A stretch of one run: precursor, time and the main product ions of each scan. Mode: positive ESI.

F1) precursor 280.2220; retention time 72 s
<peaks>
(120.0229 44)
(139.0216 42)
(147.9911 58)
(149.9989 64)
(153.0385 103)
(153.9466 46)
(161.1031 54)
(164.0397 73)
(176.1337 50)
(180.0303 999)
(182.0787 145)
(202.0648 63)
(205.0408 130)
(210.0681 67)
(220.0726 60)
(231.1029 51)
(234.0346 279)
(235.1372 62)
(235.9950 40)
(238.1127 98)
(243.0290 51)
(243.1872 57)
(243.9960 90)
(248.1068 134)
(249.0244 59)
(249.1780 46)
(251.0203 62)
(252.0146 45)
(255.9023 64)
(260.0146 64)
(261.0667 95)
(261.3161 43)
(262.0464 505)
(263.0770 68)
(265.9216 66)
(266.8484 68)
</peaks>

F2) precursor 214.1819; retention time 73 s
<peaks>
(100.0290 112)
(125.0617 268)
(135.1722 148)
(138.0226 145)
(148.9593 190)
(149.8967 217)
(153.0352 410)
(164.9557 235)
(165.9973 173)
(167.0721 414)
(168.0447 437)
(176.9611 588)
(177.2301 116)
(178.9282 123)
(182.1469 130)
(184.0380 633)
(186.0854 288)
(193.9979 999)
(195.0102 837)
(196.1497 160)
</peaks>

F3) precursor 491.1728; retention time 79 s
<peaks>
(161.0498 189)
(163.0552 190)
(164.1340 65)
(181.1015 305)
(188.9943 142)
(196.9894 55)
(199.0786 999)
(200.0864 95)
(221.0381 248)
(222.0348 58)
(222.9593 54)
(234.9818 62)
(249.0380 745)
(250.0312 137)
(275.0958 94)
(293.0517 61)
(326.9407 68)
(334.0986 91)
(336.0200 86)
(401.1115 351)
(402.1145 136)
(420.0114 70)
(426.8655 64)
(444.1362 71)
(444.9075 47)
(446.0238 74)
(455.1639 60)
(456.8761 45)
(463.7389 45)
(471.1959 51)
(472.0475 133)
(472.8268 52)
(473.1532 69)
(473.8734 49)
(474.0834 130)
(475.0195 72)
</peaks>

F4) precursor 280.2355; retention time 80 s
<peaks>
(120.1545 26)
(129.0530 24)
(136.9806 34)
(147.1612 25)
(148.0151 75)
(148.9937 37)
(150.0844 41)
(151.0518 26)
(153.0232 150)
(153.9289 26)
(162.0241 34)
(178.0105 28)
(180.0278 999)
(181.0693 41)
(181.9962 132)
(183.9820 26)
(192.1093 25)
(205.0267 33)
(207.1628 26)
(220.1491 24)
(232.0918 37)
(234.0551 34)
(234.9848 26)
(243.1123 103)
(247.9623 25)
(248.1213 25)
(252.1221 42)
(255.9785 58)
(257.8922 40)
(260.1447 73)
(261.1025 130)
(262.0567 138)
(263.0156 34)
(263.2596 26)
(263.8361 27)
(265.9233 98)
</peaks>

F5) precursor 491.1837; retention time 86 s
<peaks>
(145.0074 65)
(161.0630 184)
(163.0293 254)
(164.0945 62)
(181.0541 346)
(182.0904 44)
(189.0125 140)
(193.0469 105)
(199.0969 999)
(200.0050 73)
(217.1065 40)
(221.0168 315)
(225.0232 40)
(232.9591 67)
(249.0370 983)
(250.0485 168)
(274.9507 39)
(335.2045 74)
(359.9915 40)
(396.0964 48)
(401.1873 700)
(402.0990 232)
(403.1074 42)
(431.9548 41)
(443.9500 60)
(444.1585 50)
(444.8786 40)
(445.9233 46)
(447.9415 47)
(457.0641 55)
(463.9551 83)
(471.9364 95)
(473.0231 74)
(473.8557 46)
(474.1555 71)
(475.4400 41)
</peaks>

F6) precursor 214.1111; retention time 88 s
<peaks>
(100.0436 85)
(114.0858 75)
(124.0530 104)
(130.1321 187)
(134.9279 68)
(152.0532 121)
(158.8704 158)
(164.0511 69)
(164.9594 78)
(167.9935 139)
(170.0555 240)
(177.1048 180)
(186.0941 248)
(193.0221 120)
(194.0831 434)
(195.0066 999)
(196.0847 450)
</peaks>

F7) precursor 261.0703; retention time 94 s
<peaks>
(107.1028 62)
(119.9733 43)
(136.0915 999)
(147.0160 165)
(155.0525 187)
(159.0218 51)
(160.0380 34)
(164.0984 104)
(168.1468 29)
(181.9906 34)
(186.1524 31)
(200.1275 41)
(201.1250 34)
(202.1781 35)
(204.9978 39)
(206.9348 46)
(212.9363 51)
(215.0399 34)
(216.0004 79)
(216.9015 79)
(224.1465 44)
(230.8465 82)
(231.0645 48)
(232.0653 60)
(233.0594 592)
(237.8828 34)
(241.1346 130)
(241.9538 152)
(242.1152 26)
(243.0347 239)
(243.9752 71)
(251.0531 37)
</peaks>

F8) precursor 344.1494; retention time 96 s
<peaks>
(126.0842 14)
(136.0316 118)
(137.1062 26)
(192.1578 14)
(204.0591 41)
(207.9641 22)
(209.0610 13)
(232.9603 13)
(242.9951 14)
(245.0511 19)
(253.7767 17)
(269.1017 14)
(271.0809 20)
(273.9914 34)
(282.3026 18)
(282.9916 26)
(296.0585 40)
(297.0326 15)
(298.0082 17)
(299.0173 15)
(299.9949 15)
(300.9834 44)
(301.3358 16)
(302.0420 32)
(309.0107 23)
(311.0422 22)
(312.0278 21)
(316.0433 18)
(316.9607 19)
(324.1041 47)
(324.8118 13)
(325.1214 88)
(326.0404 999)
(327.0326 123)
(327.2445 40)
(334.6781 16)
</peaks>

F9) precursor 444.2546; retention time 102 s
<peaks>
(153.0331 30)
(202.0048 16)
(203.2487 15)
(249.0011 20)
(270.0204 18)
(278.9967 13)
(294.0598 14)
(296.0457 410)
(296.9978 57)
(297.1314 18)
(312.0348 36)
(313.1533 14)
(314.0517 999)
(315.0527 186)
(316.0155 17)
(330.8940 18)
(332.0719 42)
(333.0331 77)
(333.3403 57)
(333.9500 27)
(334.1738 31)
(335.0756 27)
(335.7145 11)
(337.0913 16)
(340.8922 22)
(341.3900 16)
(343.0367 12)
(344.0964 27)
(355.2417 13)
(380.0410 29)
(398.9753 22)
(399.9239 26)
(409.0623 11)
(425.0075 42)
(426.1002 36)
(427.1577 15)
</peaks>

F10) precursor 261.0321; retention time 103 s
<peaks>
(107.0266 112)
(110.9906 53)
(113.1159 111)
(124.1462 54)
(136.0599 999)
(147.0421 123)
(155.0192 116)
(170.0217 57)
(175.1028 56)
(182.0089 156)
(185.0789 61)
(193.9594 59)
(196.8971 81)
(200.0368 113)
(201.8726 93)
(203.1155 52)
(208.1786 57)
(214.0393 97)
(215.9599 120)
(222.8990 55)
(224.0781 70)
(224.8325 75)
(232.0574 133)
(232.8092 90)
(233.1191 342)
(234.8969 68)
(235.7561 75)
(241.0800 277)
(242.0126 238)
(243.0474 131)
(243.9872 92)
(248.0783 220)
(252.0537 68)
</peaks>

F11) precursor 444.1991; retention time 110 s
<peaks>
(153.0372 95)
(221.1087 91)
(249.0775 295)
(284.1053 87)
(296.0281 274)
(310.1563 154)
(312.0164 136)
(313.0814 93)
(314.0701 999)
(315.0806 151)
(316.9642 104)
(338.2847 103)
(346.0195 102)
(358.1613 97)
(362.9694 82)
(365.9856 91)
(369.9875 149)
(378.4072 80)
(380.9682 79)
(382.0742 109)
(383.0371 363)
(383.9548 131)
(384.1438 97)
(389.8616 82)
(397.1341 122)
(398.1289 110)
(402.0101 80)
(408.9681 83)
(410.1425 107)
(413.1101 212)
(415.0518 117)
(415.8488 102)
(425.1050 605)
(425.9036 256)
(426.1714 223)
(427.0184 320)
</peaks>

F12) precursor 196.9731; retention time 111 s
<peaks>
(140.9908 363)
(148.9364 221)
(150.9594 475)
(166.1156 459)
(166.9459 462)
(167.2177 235)
(169.1000 999)
(176.9775 514)
(178.0334 797)
(178.9307 409)
(179.9931 464)
</peaks>

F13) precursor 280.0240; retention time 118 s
<peaks>
(121.0805 40)
(127.0175 75)
(134.0789 68)
(137.1625 44)
(150.0150 39)
(150.9660 58)
(152.9967 102)
(153.9375 39)
(162.0358 49)
(170.9361 39)
(176.9551 48)
(178.1156 46)
(180.0108 999)
(182.0759 188)
(191.0045 45)
(205.1776 44)
(208.1418 38)
(211.1426 44)
(219.0499 39)
(220.0349 47)
(230.0846 48)
(230.9972 42)
(232.9741 41)
(235.0637 40)
(243.0524 40)
(245.0251 65)
(248.0208 80)
(249.1221 138)
(252.0267 108)
(257.8484 57)
(260.1487 84)
(260.9931 152)
(261.2667 50)
(262.1060 116)
(262.9459 63)
(275.7927 48)
</peaks>

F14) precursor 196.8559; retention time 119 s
<peaks>
(124.1153 642)
(136.1154 596)
(138.9894 345)
(153.0160 686)
(174.9906 327)
(176.9930 579)
(177.9529 999)
(180.0906 659)
(183.9907 573)
</peaks>

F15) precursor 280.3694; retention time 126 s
<peaks>
(120.0534 32)
(123.1566 39)
(137.0414 57)
(138.0846 57)
(148.0102 58)
(149.0074 28)
(153.0368 104)
(161.1127 38)
(178.1160 27)
(180.0393 999)
(181.0230 43)
(182.0601 92)
(187.0425 26)
(192.0883 29)
(197.0862 31)
(202.0570 48)
(205.0027 35)
(207.0062 28)
(221.0195 40)
(223.9733 26)
(225.0949 31)
(230.0952 52)
(235.0669 27)
(238.0673 27)
(244.0043 43)
(244.9312 27)
(248.1004 35)
(249.0402 41)
(252.1486 43)
(257.8795 102)
(260.8435 30)
(261.1377 110)
(262.0947 51)
(264.9437 29)
(275.8903 34)
(276.2108 35)
</peaks>

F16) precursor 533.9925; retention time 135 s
<peaks>
(242.1027 71)
(340.0171 61)
(375.0173 56)
(403.1199 48)
(406.9856 58)
(412.8912 48)
(440.7112 47)
(442.0473 78)
(444.0802 139)
(445.0302 46)
(472.0946 153)
(472.9897 76)
(474.0228 100)
(475.0045 94)
(481.8977 52)
(482.9378 306)
(483.8893 71)
(488.0561 114)
(488.9566 59)
(493.3687 50)
(497.0620 71)
(497.9747 532)
(498.9502 104)
(499.6788 63)
(502.3041 51)
(503.0145 72)
(509.9842 65)
(510.4495 48)
(514.0685 215)
(514.9811 229)
(515.2538 89)
(515.9562 999)
(516.9711 360)
(517.1846 76)
(517.9702 197)
(526.4538 57)
</peaks>

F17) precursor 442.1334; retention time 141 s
<peaks>
(245.1411 24)
(337.9942 17)
(351.0679 53)
(351.9826 46)
(352.9911 26)
(354.0010 999)
(354.9802 185)
(355.9744 68)
(361.9376 18)
(368.9990 17)
(377.9908 41)
(380.0348 842)
(381.0136 329)
(382.0144 92)
(383.0063 32)
(396.0576 25)
(397.0411 18)
(398.0173 274)
(398.9718 112)
(400.9694 33)
(406.0093 180)
(406.9865 73)
(409.4266 19)
(416.0040 41)
(418.0757 29)
(418.9951 23)
(419.8123 27)
(421.9721 35)
(422.9540 30)
(423.9694 476)
(424.9164 104)
(425.2051 22)
(426.0504 47)
(437.9337 24)
(438.5312 35)
(438.8922 21)
</peaks>

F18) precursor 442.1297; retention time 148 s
<peaks>
(152.1017 24)
(351.0151 27)
(352.0233 17)
(353.9503 999)
(354.9688 200)
(356.0320 49)
(379.9922 361)
(381.0234 150)
(382.0253 44)
(396.0159 55)
(397.9749 345)
(398.9898 108)
(399.7773 21)
(400.0481 24)
(405.9551 41)
(415.9562 50)
(416.4783 24)
(416.9979 21)
(417.8109 49)
(418.4512 40)
(418.7214 24)
(419.0233 19)
(419.3412 20)
(419.7766 21)
(421.3145 16)
(421.9959 49)
(422.9780 26)
(423.9306 208)
(424.9343 49)
(426.0483 19)
(436.4960 17)
(437.8439 32)
(438.1967 44)
(438.7087 50)
(439.1543 17)
(439.4846 22)
</peaks>

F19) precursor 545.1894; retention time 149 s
<peaks>
(320.1760 15)
(321.0577 15)
(369.9489 20)
(373.9883 11)
(376.0416 11)
(385.8871 11)
(387.9678 62)
(389.9889 102)
(390.9151 26)
(400.0453 13)
(401.9588 17)
(413.9759 11)
(414.9790 23)
(416.0612 23)
(416.9747 999)
(417.9499 421)
(418.9683 77)
(451.9922 11)
(457.3172 11)
(481.1926 19)
(481.4147 10)
(481.8572 13)
(483.9603 16)
(485.9594 12)
(496.0779 21)
(506.8367 13)
(512.1888 10)
(514.0415 42)
(525.1338 33)
(525.9886 13)
(526.2185 10)
(527.0046 43)
(527.9814 20)
</peaks>

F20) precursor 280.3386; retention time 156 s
<peaks>
(124.1294 64)
(127.0914 51)
(147.0768 143)
(148.0206 69)
(149.0321 63)
(150.0340 53)
(151.1023 33)
(151.8521 38)
(153.0255 125)
(153.9864 42)
(167.0392 41)
(171.9194 36)
(178.9846 34)
(180.0420 999)
(180.9189 33)
(182.0019 145)
(192.1544 41)
(192.9823 46)
(205.0445 45)
(216.9895 62)
(218.9698 52)
(220.0651 78)
(230.0352 93)
(233.0393 55)
(234.0528 57)
(235.0302 224)
(236.1186 38)
(238.0812 50)
(243.0518 54)
(245.1708 47)
(248.0119 45)
(248.9778 93)
(253.0309 36)
(261.0892 176)
(262.0287 185)
(262.9752 215)
</peaks>

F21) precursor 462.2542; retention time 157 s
<peaks>
(134.0215 103)
(152.0435 209)
(161.0609 227)
(169.0641 183)
(170.0468 813)
(171.0593 110)
(189.0407 102)
(193.0301 115)
(221.0421 303)
(221.9928 90)
(223.0448 91)
(230.9710 71)
(247.1354 69)
(249.0463 999)
(250.0473 74)
(274.9904 81)
(320.1042 110)
(326.1302 84)
(333.0396 89)
(351.9335 288)
(358.0375 82)
(372.9908 67)
(391.0232 89)
(401.0808 72)
(401.9562 99)
(403.0412 67)
(415.0327 76)
(417.0107 112)
(418.0211 86)
(428.0829 114)
(431.0677 68)
(442.0861 76)
(443.0000 256)
(444.0537 343)
(445.0410 152)
(446.1124 118)
</peaks>

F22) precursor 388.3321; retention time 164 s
<peaks>
(152.9812 18)
(161.0939 42)
(181.0111 54)
(189.0428 84)
(190.0337 28)
(193.0671 26)
(197.0084 17)
(205.0080 14)
(221.0156 258)
(222.1250 19)
(224.9134 10)
(235.0050 39)
(247.0745 16)
(249.0255 999)
(250.0277 116)
(258.9911 17)
(275.0269 33)
(293.0347 46)
(369.0315 10)
(371.9433 12)
(373.0688 16)
</peaks>

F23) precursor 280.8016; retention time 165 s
<peaks>
(120.1147 15)
(127.0437 59)
(137.1158 26)
(147.9945 16)
(151.0262 103)
(153.0590 85)
(163.0396 18)
(165.0847 25)
(178.9840 114)
(179.9974 605)
(181.0035 71)
(182.0531 35)
(189.0227 60)
(191.0696 50)
(193.0222 67)
(196.9562 23)
(202.9874 17)
(205.1379 17)
(206.0667 17)
(206.9788 96)
(211.0770 50)
(217.0316 121)
(218.9650 19)
(221.0407 30)
(230.1064 19)
(232.9924 16)
(235.0077 999)
(236.0122 53)
(244.9779 23)
(248.0740 20)
(249.0708 18)
(252.9913 15)
(261.0013 46)
(262.0369 26)
(262.9890 283)
(263.9811 24)
</peaks>

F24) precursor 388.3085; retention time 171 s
<peaks>
(124.9719 10)
(132.9410 10)
(152.9984 19)
(160.9909 44)
(181.0462 27)
(189.0113 98)
(190.0573 13)
(193.0822 24)
(196.9379 17)
(205.0362 16)
(216.9735 27)
(221.0628 189)
(222.0124 25)
(223.0494 17)
(234.0210 10)
(235.0288 57)
(247.0567 26)
(249.0198 999)
(250.0020 123)
(250.8680 12)
(274.9784 23)
(293.0193 34)
(294.0972 14)
(373.0314 10)
</peaks>

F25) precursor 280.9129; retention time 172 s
<peaks>
(120.0729 17)
(127.0005 59)
(148.0678 23)
(150.9826 114)
(153.0846 73)
(165.0483 24)
(171.0292 19)
(179.0012 132)
(180.0421 535)
(181.0440 59)
(182.0832 43)
(182.9994 20)
(189.0149 23)
(191.1284 24)
(193.0320 110)
(194.0253 14)
(205.0987 12)
(206.9749 80)
(210.9688 47)
(217.0382 139)
(217.9276 12)
(219.0228 50)
(221.0403 22)
(222.9663 17)
(231.1283 14)
(233.0943 12)
(235.0021 999)
(236.0589 90)
(243.1100 12)
(245.0298 36)
(249.1498 18)
(249.9906 12)
(252.1098 27)
(262.0778 39)
(263.0125 298)
(263.9686 16)
</peaks>

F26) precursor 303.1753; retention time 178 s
<peaks>
(146.9593 39)
(150.9838 33)
(201.1033 28)
(207.1812 26)
(210.0919 39)
(215.2020 47)
(225.2012 45)
(229.0841 27)
(237.0861 67)
(238.1155 26)
(242.0792 32)
(243.0802 34)
(244.9893 32)
(247.0385 75)
(255.1992 38)
(255.9982 74)
(256.9255 53)
(257.1979 27)
(258.0382 70)
(265.1023 38)
(268.0299 58)
(272.0855 42)
(273.1468 35)
(274.0217 33)
(274.9031 35)
(278.9525 41)
(279.8389 36)
(283.0507 342)
(284.0463 118)
(285.0694 999)
(286.0287 163)
(291.0221 34)
</peaks>

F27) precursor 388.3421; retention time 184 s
<peaks>
(153.0394 27)
(161.0643 30)
(180.9934 69)
(182.0445 17)
(189.0162 155)
(193.1011 31)
(196.8995 13)
(217.0204 21)
(221.0377 273)
(221.9532 24)
(231.0040 21)
(234.0075 16)
(235.0090 43)
(247.0395 18)
(249.0224 999)
(250.0337 162)
(251.0423 15)
(275.0602 39)
(276.0349 15)
(292.9345 40)
(293.0872 35)
(294.9283 11)
</peaks>

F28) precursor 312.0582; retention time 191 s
<peaks>
(115.0789 16)
(117.0922 70)
(145.0658 712)
(146.0475 74)
(162.0465 27)
(175.0896 44)
(176.0459 27)
(177.0321 999)
(178.0324 78)
(188.0091 480)
(189.0755 57)
(206.0148 22)
(233.0233 20)
(235.0277 14)
(253.9955 11)
(260.9466 15)
(265.0477 16)
(268.1007 18)
(274.0488 20)
(275.0085 22)
(280.9343 12)
(283.0215 10)
(292.0403 54)
(293.0458 78)
(293.9830 27)
(295.0295 41)
</peaks>

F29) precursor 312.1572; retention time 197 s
<peaks>
(108.8968 15)
(117.0819 68)
(145.0288 595)
(146.0114 36)
(162.0445 24)
(175.0844 56)
(176.0382 34)
(177.0069 999)
(178.0029 51)
(187.9978 540)
(188.8317 18)
(189.0282 39)
(206.0136 32)
(221.9770 30)
(223.0963 13)
(232.9869 24)
(250.0113 23)
(257.9906 15)
(261.0333 17)
(261.9703 17)
(264.1089 12)
(265.0212 58)
(266.0486 13)
(266.9713 14)
(269.1113 14)
(276.9814 27)
(279.0070 14)
(282.0255 12)
(284.0300 22)
(285.9991 15)
(292.0399 61)
(293.0423 261)
(294.0018 50)
(294.3192 17)
(294.9351 32)
(296.0574 20)
</peaks>

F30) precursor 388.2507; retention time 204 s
<peaks>
(161.0432 59)
(179.0417 18)
(180.9347 39)
(189.0284 104)
(191.8680 20)
(193.0792 26)
(205.1387 32)
(221.0139 210)
(222.0155 43)
(235.0400 18)
(247.0991 28)
(248.0094 21)
(249.0219 999)
(249.9887 130)
(253.9862 24)
(257.0303 17)
(275.0491 43)
(279.0218 23)
(293.0486 38)
(325.0792 42)
(326.1801 28)
(330.8802 21)
(342.0848 36)
(344.9756 17)
(351.0954 41)
(353.1448 35)
(354.0532 31)
(355.0202 31)
(356.0865 25)
(365.1014 24)
(368.1250 75)
(369.1218 153)
(370.0833 154)
(371.1113 121)
(372.0347 21)
(385.9568 25)
</peaks>

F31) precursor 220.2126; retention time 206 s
<peaks>
(144.9908 155)
(147.1362 149)
(161.0581 705)
(174.0566 302)
(175.1094 201)
(182.9592 139)
(194.8035 128)
(195.0335 68)
(199.7710 64)
(200.0371 263)
(202.0844 999)
</peaks>

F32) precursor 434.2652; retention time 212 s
<peaks>
(125.0359 31)
(142.0731 185)
(143.1262 70)
(161.0161 59)
(181.0025 39)
(189.0457 62)
(190.0590 42)
(192.1163 164)
(193.0580 35)
(194.0440 96)
(196.9857 64)
(218.0876 489)
(219.0417 75)
(220.1134 43)
(221.0238 128)
(236.1124 32)
(247.0920 60)
(249.0143 666)
(250.0281 102)
(250.9756 29)
(275.1180 132)
(293.0392 92)
(311.1273 33)
(313.1077 43)
(331.0606 110)
(354.2197 35)
(372.1482 57)
(380.0511 29)
(388.1053 518)
(389.1178 172)
(390.0034 42)
(398.1591 113)
(416.1310 999)
(417.1340 271)
(418.0719 47)
(418.2767 29)
</peaks>

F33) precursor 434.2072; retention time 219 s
<peaks>
(140.0827 98)
(142.0465 155)
(189.0537 68)
(192.0855 157)
(193.0816 53)
(194.1103 71)
(218.1090 477)
(219.0814 73)
(221.0323 203)
(221.9996 50)
(223.0412 49)
(236.1256 46)
(249.0587 604)
(250.0396 96)
(251.0747 84)
(275.0190 79)
(293.0002 76)
(331.0004 73)
(331.2070 44)
(370.1422 46)
(372.0309 58)
(386.1141 112)
(387.0751 79)
(388.1330 471)
(389.0691 119)
(390.0690 59)
(398.0846 237)
(399.1124 80)
(402.0492 71)
(403.0788 75)
(404.0950 46)
(414.0880 553)
(415.0863 363)
(416.1413 999)
(417.1030 325)
(419.0668 63)
</peaks>

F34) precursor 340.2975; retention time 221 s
<peaks>
(171.2122 29)
(196.0215 25)
(213.0370 26)
(227.0220 59)
(232.9911 31)
(260.0542 36)
(274.9893 24)
(277.1201 29)
(279.1358 51)
(282.9796 33)
(283.9998 29)
(284.7094 26)
(289.0522 25)
(291.8032 32)
(293.9998 69)
(295.0331 45)
(299.0477 37)
(302.0612 24)
(302.8154 26)
(303.0349 52)
(303.2834 77)
(304.1166 63)
(307.0634 130)
(308.1140 82)
(309.0453 42)
(309.9484 27)
(312.0230 48)
(312.1990 30)
(313.0760 29)
(314.9301 32)
(320.1116 47)
(321.1461 265)
(322.2104 999)
(323.0038 107)
(323.2096 95)
(327.2453 26)
</peaks>

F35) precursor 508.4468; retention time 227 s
<peaks>
(199.1274 32)
(252.1192 33)
(270.1091 153)
(299.0677 39)
(300.0119 35)
(303.0009 59)
(345.1746 49)
(346.0359 36)
(381.0272 42)
(385.9471 36)
(391.1087 29)
(392.3262 24)
(406.0981 27)
(425.9713 39)
(445.1806 34)
(446.0257 34)
(450.0556 34)
(462.1957 26)
(463.0540 39)
(468.5225 25)
(471.1483 33)
(472.2297 393)
(473.1992 108)
(473.8650 26)
(474.0654 30)
(475.1144 27)
(476.9036 31)
(477.9839 62)
(479.0258 28)
(481.9268 98)
(484.0279 41)
(489.0129 237)
(490.2282 999)
(491.2166 216)
(492.1247 285)
(506.0657 29)
</peaks>

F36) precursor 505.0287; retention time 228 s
<peaks>
(244.1152 194)
(249.0969 53)
(361.1575 34)
(362.1017 28)
(379.9340 111)
(430.0686 44)
(439.8995 32)
(443.0289 41)
(444.0277 27)
(445.9286 44)
(449.0739 46)
(451.9017 27)
(452.9289 30)
(454.0292 73)
(455.0349 47)
(457.0576 33)
(458.0142 88)
(459.0499 58)
(460.0350 94)
(460.9975 41)
(467.0453 81)
(468.0100 61)
(469.9831 295)
(471.0180 147)
(471.9814 44)
(473.0804 45)
(475.1057 29)
(476.0005 31)
(485.0198 999)
(486.0166 260)
(487.0129 187)
(487.3275 26)
(487.9675 851)
(488.9950 251)
(489.9639 63)
(499.9870 27)
</peaks>

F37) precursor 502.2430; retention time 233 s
<peaks>
(197.1800 18)
(248.9768 18)
(250.0534 18)
(408.9946 17)
(421.0580 35)
(424.0334 20)
(429.9533 42)
(438.0633 22)
(439.0151 47)
(441.0184 67)
(441.9929 25)
(443.0732 38)
(448.0653 48)
(448.9612 36)
(450.9587 61)
(451.9598 29)
(453.0716 48)
(453.9781 46)
(454.9518 32)
(456.9835 111)
(457.9719 27)
(458.9475 123)
(459.9954 74)
(465.0642 18)
(465.9355 110)
(467.0281 41)
(468.9969 407)
(470.0045 209)
(471.0540 33)
(483.0593 61)
(484.0181 999)
(485.0227 227)
(486.0030 78)
(486.9887 660)
(487.9907 198)
(488.9035 37)
</peaks>

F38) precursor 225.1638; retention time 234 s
<peaks>
(126.0219 20)
(134.9907 31)
(138.8655 43)
(141.0222 14)
(159.0532 35)
(164.1158 41)
(165.0403 41)
(174.9280 18)
(179.0362 159)
(187.0844 60)
(188.9907 29)
(191.0217 72)
(205.0468 70)
(206.0708 15)
(206.9981 999)
</peaks>

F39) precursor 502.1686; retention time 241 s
<peaks>
(166.2024 152)
(167.1289 143)
(191.0523 105)
(197.0070 294)
(206.0377 157)
(207.0159 161)
(208.1025 238)
(210.1206 175)
(211.1080 183)
(212.0583 540)
(213.0739 162)
(217.0602 211)
(225.0496 130)
(249.0496 260)
(259.1014 141)
(275.1144 188)
(292.9925 150)
(347.1347 144)
(425.1240 110)
(438.9888 122)
(454.9853 101)
(457.0352 195)
(465.1782 270)
(466.1179 177)
(467.2536 121)
(468.2369 188)
(469.1734 101)
(470.0734 149)
(471.0245 134)
(472.1458 185)
(475.1107 378)
(482.1401 266)
(483.0798 804)
(484.0917 999)
(485.1542 615)
(486.0478 244)
</peaks>

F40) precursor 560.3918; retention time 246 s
<peaks>
(196.9944 54)
(224.9674 39)
(245.0058 19)
(249.0777 19)
(251.1177 22)
(336.9693 19)
(388.0408 38)
(392.1394 26)
(399.0787 25)
(428.1331 999)
(429.1123 253)
(430.1348 35)
(446.9916 43)
(447.9650 19)
(448.9762 24)
(462.0731 23)
(469.9732 64)
(470.9662 281)
(472.0260 75)
(473.1972 26)
(480.9431 18)
(489.0258 103)
(490.0014 49)
(490.9987 19)
(492.0705 21)
(499.0630 35)
(512.0657 23)
(514.0363 22)
(523.1530 28)
(524.1747 26)
(526.9559 30)
(530.1071 21)
(541.0165 129)
(542.0314 71)
(543.0419 85)
(544.1523 95)
</peaks>

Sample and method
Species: Fungi
Instrument: amaZon X
Preparation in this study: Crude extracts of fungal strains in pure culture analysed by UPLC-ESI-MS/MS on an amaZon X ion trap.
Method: UPLC-ESI-MS/MS, amaZon X
Setting: root endosphere isolate
Material: crude extract of pure fungal culture
Dataset: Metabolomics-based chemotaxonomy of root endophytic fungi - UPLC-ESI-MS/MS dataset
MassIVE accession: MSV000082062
